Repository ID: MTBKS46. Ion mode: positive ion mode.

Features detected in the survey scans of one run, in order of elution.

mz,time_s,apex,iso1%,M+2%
351.200,718,3.8e5,-,-
135.945,718,2.4e5,-,-
185.985,718,2.1e5,-,-
111.020,718,1.9e5,-,-
121.020,718,1.7e5,-,-
158.524,721,3.3e5,-,-
225.091,721,3.1e5,-,-
202.012,721,2.6e5,-,-
163.133,721,1.9e5,-,-
216.028,725,3.7e5,-,-
189.097,725,3.2e5,-,-
130.979,725,3.1e5,-,-
176.984,725,2.8e5,-,-
220.042,725,1.7e5,-,-
236.034,728,6.0e5,-,-
186.980,728,2.8e5,-,-
179.062,728,2.1e5,-,-
155.003,728,1.7e5,-,-
113.060,728,1.6e5,-,-
370.735,731,6.9e5,-,-
188.067,731,3.4e5,-,-
288.032,734,6.5e5,-,-
177.992,734,5.3e5,-,-
186.981,734,4.6e5,-,-
110.020,734,4.5e5,-,-
296.070,734,4.5e5,-,-
174.033,734,3.9e5,-,-
149.519,734,3.3e5,-,-
275.164,734,2.8e5,-,-
234.018,734,2.7e5,-,-
197.014,737,2.9e5,-,-
111.020,737,1.2e5,-,-
177.992,740,4.5e5,-,-
175.018,740,2.6e5,-,-
185.984,740,2.6e5,-,-
251.080,740,2.4e5,-,-
185.115,740,2.1e5,-,-
218.044,744,6.7e5,-,-
202.016,744,6.4e5,-,-
298.017,744,4.4e5,-,-
